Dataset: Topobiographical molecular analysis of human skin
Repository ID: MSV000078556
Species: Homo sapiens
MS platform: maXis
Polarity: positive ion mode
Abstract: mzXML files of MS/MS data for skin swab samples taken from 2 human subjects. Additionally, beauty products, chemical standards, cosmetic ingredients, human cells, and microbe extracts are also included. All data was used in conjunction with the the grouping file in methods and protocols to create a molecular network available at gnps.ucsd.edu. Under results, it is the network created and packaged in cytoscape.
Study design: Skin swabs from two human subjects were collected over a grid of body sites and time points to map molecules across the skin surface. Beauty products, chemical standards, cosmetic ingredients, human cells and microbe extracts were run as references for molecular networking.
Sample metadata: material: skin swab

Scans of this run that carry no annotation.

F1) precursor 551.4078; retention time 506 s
peak_mz  intensity
551.406  0.92
549.429  0.49
548.929  1.00
548.427  0.96
542.391  0.43
540.918  0.21
540.413  0.61
539.914  0.82
301.224  0.20
269.720  0.28
250.196  0.19
231.195  0.21
214.154  0.21
173.155  0.29

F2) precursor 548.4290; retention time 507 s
peak_mz  intensity
548.427  0.95
542.892  0.11
542.390  0.21
541.419  0.08
540.919  0.26
540.414  0.56
539.915  1.00
356.783  0.07
298.740  0.10
233.176  0.09
231.196  0.12
173.154  0.26
117.091  0.08
115.113  0.16

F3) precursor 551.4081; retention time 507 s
peak_mz  intensity
551.407  1.00
549.430  0.32
548.927  0.65
548.427  0.66
542.893  0.30
542.392  0.27
540.916  0.24
540.417  0.52
539.916  0.54
272.199  0.11
231.195  0.15
173.154  0.36
117.092  0.18
115.112  0.18

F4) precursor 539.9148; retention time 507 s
peak_mz  intensity
539.913  1.00
298.741  0.22
289.235  0.22
269.721  0.21
251.184  0.12
243.174  0.14
233.175  0.16
232.196  0.15
231.197  0.18
214.157  0.29
174.156  0.11
173.154  0.57
117.091  0.26
115.111  0.25

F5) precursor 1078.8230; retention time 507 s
peak_mz  intensity
1078.817  1.00
1075.656  0.02
1062.778  0.02
1061.783  0.02
1005.497  0.02
347.280  0.02
291.210  0.03
289.231  0.03
231.198  0.06
173.154  0.06
117.128  0.02
117.092  0.05
115.111  0.03
115.076  0.03

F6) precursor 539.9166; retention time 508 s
peak_mz  intensity
539.914  1.00
327.762  0.20
298.740  0.27
289.239  0.29
270.221  0.28
269.719  0.40
243.178  0.20
233.176  0.44
231.196  0.29
214.155  0.20
175.134  0.25
173.154  0.70
117.092  0.44
115.111  0.43

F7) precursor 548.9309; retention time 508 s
peak_mz  intensity
548.928  0.61
542.893  0.12
542.390  0.26
540.917  0.17
540.415  0.46
539.913  1.00
298.740  0.09
269.720  0.09
243.177  0.08
233.175  0.09
231.195  0.10
173.154  0.25
117.092  0.08
115.112  0.15

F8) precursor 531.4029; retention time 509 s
peak_mz  intensity
407.298  0.13
349.255  0.22
291.214  0.21
289.235  0.11
233.176  0.59
231.195  0.25
176.136  0.15
175.134  0.46
174.154  0.12
173.154  1.00
141.113  0.11
117.092  0.54
116.116  0.10
115.113  0.34

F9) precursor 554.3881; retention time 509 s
peak_mz  intensity
554.384  0.48
552.408  0.28
551.908  0.65
551.405  1.00
550.906  0.68
543.395  0.21
542.894  0.24
542.390  0.22
301.218  0.07
272.198  0.08
243.177  0.10
231.196  0.07
214.155  0.14
173.154  0.17

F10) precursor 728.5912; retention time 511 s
peak_mz  intensity
728.588  1.00
713.574  0.04
712.560  0.06
711.566  0.20
473.422  0.03
459.279  0.05
441.273  0.04
385.368  0.03
341.343  0.04
337.107  0.07
265.172  0.03
177.110  0.05
173.147  0.02
133.088  0.06

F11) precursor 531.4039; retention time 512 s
peak_mz  intensity
407.293  0.29
349.256  0.30
291.215  0.47
233.174  0.40
232.187  0.18
231.197  0.18
204.152  0.23
203.162  0.15
176.136  0.16
175.133  0.52
173.154  1.00
117.093  0.34
115.112  0.36
115.076  0.17

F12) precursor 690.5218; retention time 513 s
peak_mz  intensity
690.518  1.00
429.300  0.19
355.285  0.21
323.290  0.24
292.210  0.21
276.102  0.19
267.153  0.19
255.164  0.25
199.096  0.39
193.122  0.22
191.099  0.21
183.104  0.22
144.928  0.21
143.108  0.25

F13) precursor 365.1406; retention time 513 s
peak_mz  intensity
365.136  1.00
363.306  0.04
352.386  0.03
324.367  0.03
303.142  0.03
285.114  0.03
265.266  0.03
243.099  0.03

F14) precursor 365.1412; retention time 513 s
peak_mz  intensity
347.307  0.61
325.360  0.73
255.955  0.58
243.095  0.85
202.044  0.67
151.098  1.00
126.972  0.67
105.033  0.82

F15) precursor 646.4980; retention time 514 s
peak_mz  intensity
646.492  1.00
642.968  0.12
580.906  0.12
441.376  0.14
381.283  0.12
290.124  0.13
283.250  0.13
271.870  0.13
252.095  0.12
250.177  0.11
243.182  0.12
239.175  0.12
199.169  0.11
174.142  0.12

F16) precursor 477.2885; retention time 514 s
peak_mz  intensity
477.287  0.11
475.378  0.08
459.302  0.17
443.403  0.09
398.327  0.25
397.328  1.00
307.199  0.10
277.153  0.08
265.175  0.08
243.218  0.11
239.101  0.08
153.131  0.11
121.105  0.08
119.090  0.10

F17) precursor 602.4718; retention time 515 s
peak_mz  intensity
602.471  1.00
600.443  0.10
599.881  0.09
599.512  0.14
581.548  0.11
518.900  0.10
309.982  0.10
269.247  0.14
201.864  0.10
195.141  0.10
188.113  0.09
154.994  0.10
123.120  0.09
91.057  0.11

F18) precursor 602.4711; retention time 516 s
peak_mz  intensity
602.466  1.00
600.456  0.31
583.481  0.22
341.926  0.21
315.308  0.19
282.214  0.18
276.783  0.21
275.112  0.20
227.205  0.35
199.130  0.19
161.135  0.36
147.124  0.20
115.075  0.20
105.036  0.21

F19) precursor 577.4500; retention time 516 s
peak_mz  intensity
577.446  1.00
571.906  0.07
571.408  0.14
570.437  0.08
569.935  0.16
569.494  0.08
569.436  0.26
568.932  0.30
511.386  0.07
356.781  0.07
269.717  0.13
233.171  0.07
173.154  0.27
115.112  0.07

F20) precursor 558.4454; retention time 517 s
peak_mz  intensity
558.441  1.00
538.469  0.07
440.373  0.07
326.304  0.06
247.177  0.06
235.240  0.06
233.177  0.06
176.134  0.07
173.150  0.06
166.122  0.06
165.160  0.06
163.150  0.10
137.109  0.07
115.073  0.07

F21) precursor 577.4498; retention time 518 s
peak_mz  intensity
577.446  1.00
571.910  0.04
571.413  0.10
570.441  0.06
569.936  0.13
569.435  0.41
568.934  0.65
405.321  0.05
298.741  0.04
269.719  0.06
231.198  0.07
173.154  0.18
117.091  0.06
115.113  0.06

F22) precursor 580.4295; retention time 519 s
peak_mz  intensity
580.429  1.00
578.451  0.38
577.949  0.76
577.447  0.62
571.912  0.21
571.412  0.22
569.934  0.11
569.437  0.34
568.935  0.32
243.175  0.08
231.197  0.10
173.155  0.26
117.092  0.08
115.111  0.10

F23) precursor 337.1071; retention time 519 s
peak_mz  intensity
337.104  1.00
321.117  0.04
319.290  0.04
256.050  0.03
251.121  0.04
231.017  0.04
216.126  0.04
209.197  0.03

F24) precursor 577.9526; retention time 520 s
peak_mz  intensity
577.950  1.00
571.915  0.08
571.411  0.15
569.938  0.16
569.436  0.47
568.933  0.63
327.761  0.06
298.741  0.08
269.720  0.09
233.175  0.05
231.196  0.09
173.154  0.24
117.091  0.06
115.112  0.11

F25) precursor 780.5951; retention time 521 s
peak_mz  intensity
780.593  1.00
778.511  0.10
772.083  0.12
375.204  0.07
365.134  0.08
337.104  0.19
255.233  0.14
233.173  0.14
231.198  0.07
227.203  0.19
175.131  0.12
173.155  0.28
117.091  0.18
115.111  0.14

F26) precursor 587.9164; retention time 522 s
peak_mz  intensity
587.909  1.00
585.416  0.12
584.916  0.18
584.409  0.20
579.902  0.12
579.400  0.20
571.413  0.10
551.467  0.10
313.233  0.30
280.186  0.10
202.117  0.08
201.113  0.11
174.156  0.08
173.154  0.08

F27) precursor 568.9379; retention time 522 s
peak_mz  intensity
568.934  1.00
327.762  0.19
298.741  0.25
289.238  0.15
272.197  0.19
270.221  0.12
269.720  0.38
243.176  0.13
233.175  0.23
231.196  0.40
214.155  0.15
173.154  0.90
117.091  0.20
115.113  0.28

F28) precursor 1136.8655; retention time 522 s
peak_mz  intensity
1136.859  1.00
1120.787  0.01
1119.848  0.01
538.340  0.01
521.403  0.01
407.307  0.01
347.277  0.03
291.215  0.01
289.239  0.01
249.205  0.01
231.197  0.02
173.152  0.03
117.092  0.01
115.112  0.02

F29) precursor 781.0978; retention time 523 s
peak_mz  intensity
781.094  1.00
779.530  0.09
772.076  0.08
465.372  0.09
366.142  0.08
365.139  0.13
337.102  0.10
269.719  0.07
255.232  0.26
227.199  0.23
211.209  0.08
173.153  0.23
117.091  0.13
115.112  0.12

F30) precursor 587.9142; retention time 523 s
peak_mz  intensity
587.911  1.00
585.395  0.11
582.943  0.12
580.395  0.13
579.900  0.24
579.399  0.11
553.413  0.09
424.184  0.12
277.216  0.12
249.046  0.09
181.122  0.09
174.159  0.14
173.115  0.09
115.113  0.13

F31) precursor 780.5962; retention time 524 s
peak_mz  intensity
780.592  1.00
465.369  0.05
365.141  0.09
337.102  0.06
289.240  0.05
256.236  0.08
255.232  0.24
233.172  0.05
231.198  0.09
227.201  0.15
175.132  0.06
173.154  0.14
117.089  0.06
115.112  0.15

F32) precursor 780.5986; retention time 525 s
peak_mz  intensity
780.592  1.00
772.077  0.03
465.372  0.03
365.137  0.08
256.229  0.03
255.231  0.06
231.195  0.05
227.201  0.06
175.130  0.04
173.153  0.11
157.127  0.02
143.103  0.03
117.091  0.07
115.111  0.09

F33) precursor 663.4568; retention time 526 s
peak_mz  intensity
663.452  1.00
661.446  0.15
608.399  0.16
607.391  0.25
495.265  0.22
440.210  0.17
439.206  0.28
383.140  0.51
363.793  0.11
328.078  0.33
327.078  0.46
251.045  0.25
214.154  0.16
117.089  0.10

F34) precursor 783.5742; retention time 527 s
peak_mz  intensity
783.574  0.39
781.592  0.39
781.094  1.00
780.593  0.66
772.582  0.06
365.137  0.10
291.215  0.04
255.230  0.05
231.195  0.07
227.201  0.08
175.130  0.05
173.154  0.17
117.091  0.14
115.111  0.11

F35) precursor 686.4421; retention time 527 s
peak_mz  intensity
686.435  1.00
473.357  0.11
435.343  0.11
424.358  0.12
387.242  0.14
386.139  0.12
327.073  0.10
237.217  0.12
227.202  0.10
217.127  0.10
127.037  0.13
121.104  0.10
115.110  0.12
99.083  0.10

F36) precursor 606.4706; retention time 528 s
peak_mz  intensity
606.467  1.00
600.926  0.05
600.436  0.05
599.473  0.06
598.962  0.09
598.459  0.17
597.951  0.18
414.825  0.05
369.264  0.04
227.203  0.08
174.158  0.05
173.155  0.11
117.091  0.06
115.110  0.09

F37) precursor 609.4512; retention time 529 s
peak_mz  intensity
609.447  0.82
607.470  0.73
606.968  1.00
606.468  0.82
600.933  0.14
600.431  0.13
598.968  0.24
598.454  0.53
597.954  0.29
233.174  0.15
231.195  0.15
173.154  0.25
117.092  0.17
115.112  0.22

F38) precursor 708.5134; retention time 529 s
peak_mz  intensity
708.511  0.80
666.471  0.14
665.463  0.18
664.458  0.38
663.453  1.00
607.393  0.12
495.266  0.60
440.205  0.17
439.205  0.67
384.147  0.20
383.139  0.70
365.139  0.34
328.087  0.22
327.077  0.23

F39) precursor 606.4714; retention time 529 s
peak_mz  intensity
606.469  1.00
600.938  0.03
600.433  0.07
599.451  0.03
598.957  0.04
598.457  0.17
597.954  0.15
269.718  0.05
233.179  0.04
231.193  0.05
175.131  0.03
173.155  0.09
117.092  0.05
115.112  0.05

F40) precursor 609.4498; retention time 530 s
peak_mz  intensity
609.449  1.00
607.473  0.46
606.969  0.80
606.469  0.64
600.932  0.08
600.433  0.08
598.954  0.12
598.457  0.26
597.957  0.24
233.176  0.05
231.197  0.10
173.154  0.18
117.092  0.12
115.112  0.11

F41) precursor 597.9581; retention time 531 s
peak_mz  intensity
597.956  1.00
327.760  0.14
298.738  0.18
289.238  0.15
270.223  0.17
269.720  0.16
243.174  0.10
233.175  0.19
231.195  0.22
214.156  0.10
174.157  0.10
173.154  0.62
141.115  0.12
115.113  0.12

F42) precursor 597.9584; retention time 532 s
peak_mz  intensity
597.954  1.00
347.278  0.11
327.760  0.17
299.242  0.11
298.740  0.27
269.720  0.37
243.177  0.17
233.176  0.26
231.196  0.32
175.134  0.19
173.154  0.65
141.112  0.11
117.092  0.20
115.112  0.22

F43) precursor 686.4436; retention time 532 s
peak_mz  intensity
686.440  1.00
684.510  0.12
683.488  0.07
671.463  0.09
665.453  0.09
622.807  0.07
611.922  0.13
497.263  0.08
465.341  0.09
400.244  0.08
327.756  0.07
269.714  0.08
184.892  0.07
105.037  0.08

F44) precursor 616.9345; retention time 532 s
peak_mz  intensity
616.934  1.00
613.426  0.19
612.464  0.07
610.459  0.07
608.922  0.08
608.421  0.06
481.367  0.06
367.248  0.06
344.242  0.06
341.779  0.07
298.738  0.06
261.709  0.06
173.154  0.13
117.092  0.11

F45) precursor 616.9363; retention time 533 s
peak_mz  intensity
616.935  1.00
613.428  0.14
612.919  0.22
612.470  0.11
609.421  0.14
608.940  0.11
608.424  0.23
504.325  0.10
365.134  0.09
307.106  0.09
280.178  0.11
233.173  0.10
231.199  0.10
175.130  0.11

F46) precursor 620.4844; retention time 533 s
peak_mz  intensity
620.484  1.00
618.481  0.17
618.418  0.27
617.938  0.34
617.439  0.45
616.933  0.64
612.469  0.10
611.968  0.13
610.966  0.09
609.412  0.11
608.923  0.12
608.424  0.15
603.541  0.12
603.492  0.10

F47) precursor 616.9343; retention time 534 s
peak_mz  intensity
616.931  1.00
613.428  0.18
612.926  0.08
611.958  0.05
609.423  0.07
608.925  0.14
608.420  0.15
305.098  0.07
269.711  0.04
249.203  0.05
231.196  0.04
203.177  0.05
173.155  0.10
115.111  0.10

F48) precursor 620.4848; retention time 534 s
peak_mz  intensity
620.483  1.00
618.947  0.09
618.795  0.07
617.931  0.31
617.806  0.07
617.434  0.42
616.933  0.25
612.464  0.09
611.966  0.11
608.428  0.07
605.509  0.07
251.165  0.07
231.193  0.09
173.153  0.10

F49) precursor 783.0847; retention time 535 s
peak_mz  intensity
781.095  0.77
780.594  1.00
779.582  0.06
773.087  0.08
772.572  0.07
772.087  0.08
371.232  0.05
365.136  0.19
233.177  0.06
227.200  0.18
175.133  0.07
173.155  0.17
117.093  0.09
116.115  0.05

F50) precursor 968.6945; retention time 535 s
peak_mz  intensity
968.687  0.54
966.718  0.10
611.915  0.13
340.281  0.08
283.263  0.08
270.250  0.09
259.085  0.08
255.233  0.13
228.201  0.17
227.203  1.00
227.136  0.08
227.097  0.09
199.173  0.11
136.117  0.08

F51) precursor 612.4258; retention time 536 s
peak_mz  intensity
612.428  0.29
610.450  0.18
609.949  0.61
609.449  1.00
608.947  0.81
601.435  0.06
600.935  0.10
600.436  0.08
301.218  0.06
272.198  0.04
243.177  0.05
214.156  0.07
173.154  0.09
115.113  0.04

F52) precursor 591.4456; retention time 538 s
peak_mz  intensity
591.449  1.00
589.448  0.15
589.403  0.15
588.497  0.09
588.397  0.09
465.353  0.10
291.214  0.16
233.175  0.12
231.192  0.21
175.134  0.20
174.149  0.09
173.153  0.33
117.094  0.16
115.116  0.10

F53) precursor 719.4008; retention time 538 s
peak_mz  intensity
719.399  1.00
717.496  0.13
698.548  0.11
599.449  0.16
506.390  0.08
423.356  0.10
307.164  0.09
301.210  0.08
243.117  0.10
233.174  0.10
211.169  0.08
177.107  0.09
159.112  0.15
147.114  0.10

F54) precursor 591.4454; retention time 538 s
peak_mz  intensity
591.445  1.00
588.106  0.10
408.303  0.17
388.287  0.10
323.295  0.19
309.216  0.11
233.176  0.19
232.195  0.14
221.896  0.10
173.155  0.55
133.089  0.10
117.090  0.16
116.114  0.11
115.111  0.15

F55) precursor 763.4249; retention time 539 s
peak_mz  intensity
763.423  1.00
761.539  0.14
678.513  0.11
644.484  0.09
643.474  0.41
309.123  0.12
287.144  0.09
255.232  0.10
241.196  0.10
239.091  0.19
185.133  0.10
175.138  0.09
173.149  0.12
128.129  0.09

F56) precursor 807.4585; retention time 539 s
peak_mz  intensity
805.599  0.71
720.403  0.53
689.503  0.53
688.507  0.57
687.502  1.00
473.850  0.47
466.375  0.57
357.781  0.51
309.268  0.78
309.139  0.55
307.254  0.47
269.244  0.61
259.210  0.51
233.183  0.67

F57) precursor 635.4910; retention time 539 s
peak_mz  intensity
635.490  1.00
633.488  0.07
632.580  0.06
629.956  0.06
629.453  0.07
627.973  0.05
627.477  0.11
626.977  0.15
327.768  0.04
231.200  0.07
214.161  0.05
173.152  0.07
117.090  0.12
115.112  0.08

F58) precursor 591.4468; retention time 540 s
peak_mz  intensity
591.445  1.00
589.531  0.06
589.450  0.05
588.552  0.07
482.009  0.05
349.734  0.06
327.785  0.06
323.293  0.06
298.740  0.08
247.195  0.05
233.175  0.06
231.195  0.07
173.153  0.11
117.090  0.08

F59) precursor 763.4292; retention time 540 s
peak_mz  intensity
763.426  1.00
681.469  0.06
646.492  0.07
644.482  0.14
643.477  0.32
413.915  0.06
365.146  0.11
310.234  0.06
287.182  0.06
258.967  0.06
227.202  0.09
134.088  0.07
117.078  0.07
109.098  0.10

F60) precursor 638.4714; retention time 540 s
peak_mz  intensity
638.471  1.00
636.490  0.60
635.991  0.71
635.489  0.89
629.448  0.17
627.979  0.12
627.477  0.21
626.976  0.23
299.236  0.11
233.169  0.11
231.197  0.10
227.202  0.10
173.155  0.39
115.113  0.24

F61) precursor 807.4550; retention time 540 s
peak_mz  intensity
807.450  1.00
805.593  0.09
755.826  0.09
706.513  0.20
687.495  0.12
309.275  0.08
299.236  0.09
298.741  0.09
261.713  0.10
233.176  0.13
215.175  0.08
175.134  0.09
171.138  0.08
143.105  0.09

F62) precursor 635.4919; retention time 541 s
peak_mz  intensity
635.489  1.00
629.453  0.04
627.978  0.03
627.479  0.09
626.976  0.12
371.236  0.02
298.742  0.03
272.706  0.02
231.195  0.04
174.157  0.03
173.153  0.08
157.123  0.02
117.092  0.04
115.112  0.04

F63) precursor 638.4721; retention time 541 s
peak_mz  intensity
638.468  0.59
636.494  0.46
635.990  0.71
635.488  1.00
629.449  0.07
627.983  0.06
627.475  0.20
626.975  0.17
283.269  0.04
231.196  0.07
175.131  0.09
173.153  0.17
117.092  0.07
115.112  0.10

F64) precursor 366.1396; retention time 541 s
peak_mz  intensity
366.140  1.00
364.036  0.09
331.349  0.09
300.882  0.09
243.099  0.10
238.975  0.10
145.067  0.11
131.098  0.10

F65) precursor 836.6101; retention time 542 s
peak_mz  intensity
836.612  0.41
833.577  0.17
641.401  0.11
491.377  0.11
313.306  0.09
307.266  0.09
252.114  0.09
239.095  0.09
233.080  0.09
228.205  0.14
227.202  1.00
199.172  0.14
127.078  0.09
95.085  0.09

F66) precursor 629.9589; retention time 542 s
peak_mz  intensity
629.956  0.41
627.976  0.34
627.474  0.52
626.976  0.75
330.244  0.33
298.739  0.27
269.722  0.31
233.175  0.26
231.196  0.50
214.155  0.30
175.130  0.27
173.154  1.00
117.091  0.44
115.112  0.31

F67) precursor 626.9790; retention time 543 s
peak_mz  intensity
626.977  1.00
625.467  0.11
327.762  0.15
301.220  0.11
298.742  0.24
289.237  0.10
272.198  0.10
269.721  0.26
243.178  0.11
233.175  0.13
231.196  0.35
173.154  0.69
117.092  0.18
115.113  0.29

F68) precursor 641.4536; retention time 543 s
peak_mz  intensity
641.450  0.20
639.472  0.14
638.971  0.48
638.470  1.00
637.969  0.70
630.457  0.04
629.955  0.06
629.455  0.05
272.198  0.04
243.177  0.03
231.197  0.02
214.156  0.03
173.155  0.05
115.111  0.03

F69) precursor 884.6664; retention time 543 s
peak_mz  intensity
884.671  0.88
882.616  0.13
599.414  0.07
576.482  0.06
453.859  0.06
370.207  0.07
355.847  0.07
325.080  0.06
283.263  0.08
255.229  0.09
229.211  0.06
228.204  0.54
227.201  1.00
123.117  0.07

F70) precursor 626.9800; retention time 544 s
peak_mz  intensity
626.976  1.00
405.317  0.08
327.761  0.15
299.242  0.09
298.739  0.26
289.237  0.16
270.222  0.09
269.719  0.31
241.199  0.08
233.175  0.18
231.196  0.30
173.154  0.61
117.091  0.13
115.113  0.30

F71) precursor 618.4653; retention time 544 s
peak_mz  intensity
616.488  0.18
523.381  0.20
350.263  0.22
349.259  0.23
291.215  0.42
289.237  0.21
234.175  0.17
233.172  0.61
231.196  0.59
175.131  0.50
174.157  0.16
173.153  1.00
117.092  0.48
115.112  0.32

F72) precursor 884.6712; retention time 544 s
peak_mz  intensity
884.666  0.34
883.118  0.07
882.597  0.05
874.103  0.04
718.949  0.04
309.199  0.04
302.827  0.04
256.237  0.06
255.232  0.12
229.213  0.08
228.206  0.28
227.201  1.00
199.171  0.08
111.049  0.04

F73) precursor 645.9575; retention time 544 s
peak_mz  intensity
645.954  1.00
642.955  0.10
642.456  0.11
641.944  0.09
641.497  0.07
640.980  0.06
639.817  0.05
637.944  0.06
637.446  0.09
277.216  0.06
173.153  0.06
141.114  0.07
117.091  0.06
115.112  0.08

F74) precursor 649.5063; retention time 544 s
peak_mz  intensity
649.503  1.00
647.456  0.28
646.959  0.37
646.452  0.61
645.956  0.38
640.975  0.10
637.940  0.13
637.427  0.09
627.480  0.08
337.103  0.19
283.264  0.09
231.190  0.09
173.155  0.12
117.093  0.10

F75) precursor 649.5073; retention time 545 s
peak_mz  intensity
649.504  1.00
647.459  0.24
646.954  0.31
646.454  0.48
645.956  0.37
640.993  0.08
638.439  0.08
337.103  0.09
309.205  0.09
280.689  0.08
231.198  0.10
173.157  0.08
117.089  0.09
115.112  0.08

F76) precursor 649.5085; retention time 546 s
peak_mz  intensity
649.502  1.00
647.932  0.10
647.448  0.36
646.957  0.59
646.451  0.55
645.950  0.53
641.487  0.09
637.933  0.09
637.453  0.10
580.484  0.10
337.106  0.13
231.192  0.11
173.155  0.19
117.093  0.11

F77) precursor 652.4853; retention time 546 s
peak_mz  intensity
652.485  0.60
650.921  0.14
650.506  0.40
650.009  0.76
649.929  0.23
649.504  1.00
649.435  0.37
648.933  0.29
627.474  0.15
626.971  0.24
337.105  0.36
233.176  0.14
231.195  0.19
115.111  0.13

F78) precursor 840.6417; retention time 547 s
peak_mz  intensity
840.638  0.66
838.586  0.10
837.579  0.13
299.726  0.07
292.173  0.06
255.235  0.14
229.206  0.10
228.204  0.24
227.200  1.00
199.164  0.15
177.114  0.07
155.068  0.06
111.118  0.06
101.062  0.06

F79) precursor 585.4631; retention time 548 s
peak_mz  intensity
585.464  1.00
583.454  0.28
582.315  0.09
429.307  0.10
412.381  0.10
398.351  0.14
397.343  0.21
394.819  0.10
389.298  0.10
368.289  0.10
343.228  0.11
327.762  0.19
298.745  0.10
269.721  0.11

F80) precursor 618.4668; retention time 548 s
peak_mz  intensity
616.451  0.21
523.376  0.16
465.344  0.13
349.261  0.13
291.215  0.22
241.203  0.13
234.180  0.16
233.174  0.30
231.196  0.37
175.133  0.43
173.154  1.00
159.137  0.22
117.094  0.34
115.113  0.33

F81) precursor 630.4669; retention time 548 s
peak_mz  intensity
627.979  0.25
627.478  0.51
626.977  0.70
301.217  0.24
298.741  0.22
269.720  0.35
243.177  0.23
233.175  0.32
231.196  0.32
175.134  0.19
174.158  0.24
173.154  1.00
117.091  0.25
115.111  0.39

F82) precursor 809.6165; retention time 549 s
peak_mz  intensity
809.613  1.00
807.550  0.09
807.080  0.12
806.654  0.09
709.577  0.08
640.442  0.14
435.070  0.11
365.129  0.18
283.263  0.26
259.152  0.09
231.192  0.09
227.204  0.09
173.155  0.09
115.112  0.24

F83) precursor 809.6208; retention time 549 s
peak_mz  intensity
809.610  1.00
808.063  0.10
807.526  0.11
640.452  0.13
366.139  0.10
365.138  0.14
309.283  0.11
289.246  0.14
283.264  0.20
233.174  0.13
231.195  0.13
227.203  0.16
173.154  0.22
133.086  0.10

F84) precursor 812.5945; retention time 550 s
peak_mz  intensity
812.595  0.83
810.620  0.64
810.119  1.00
809.616  0.86
807.822  0.10
365.139  0.27
328.279  0.11
283.256  0.14
231.198  0.22
227.204  0.13
175.137  0.15
173.154  0.47
117.092  0.12
115.113  0.23

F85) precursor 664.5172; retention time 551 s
peak_mz  intensity
664.512  1.00
662.557  0.09
662.466  0.10
658.469  0.10
656.836  0.10
656.498  0.14
655.999  0.19
435.273  0.09
329.191  0.14
292.228  0.09
270.217  0.10
199.170  0.16
117.092  0.10
115.115  0.15

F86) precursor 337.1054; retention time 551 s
peak_mz  intensity
337.106  1.00
335.270  0.06

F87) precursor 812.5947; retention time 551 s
peak_mz  intensity
812.595  0.85
810.619  0.94
810.117  0.83
810.047  0.11
809.612  1.00
809.505  0.12
727.446  0.09
365.139  0.11
283.260  0.14
241.204  0.09
233.175  0.11
231.197  0.13
227.200  0.19
173.152  0.37

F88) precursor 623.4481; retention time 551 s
peak_mz  intensity
623.445  0.62
621.477  0.42
620.973  1.00
620.466  0.82
618.131  0.14
356.783  0.15
327.757  0.15
299.247  0.13
298.742  0.16
249.206  0.12
231.198  0.17
173.154  0.30
117.091  0.35
115.113  0.19

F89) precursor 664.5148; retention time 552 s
peak_mz  intensity
664.509  1.00
662.489  0.05
658.477  0.05
656.997  0.09
656.500  0.12
655.997  0.07
283.260  0.05
233.179  0.09
231.196  0.12
227.200  0.04
175.135  0.07
173.153  0.15
117.092  0.10
115.111  0.06

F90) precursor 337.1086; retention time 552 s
peak_mz  intensity
337.104  1.00
114.888  0.05

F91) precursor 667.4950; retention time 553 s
peak_mz  intensity
667.490  0.56
665.513  0.46
665.013  0.66
664.509  1.00
658.976  0.06
658.475  0.04
656.494  0.08
655.993  0.09
233.173  0.05
231.195  0.06
175.133  0.04
173.155  0.11
117.092  0.10
115.111  0.09
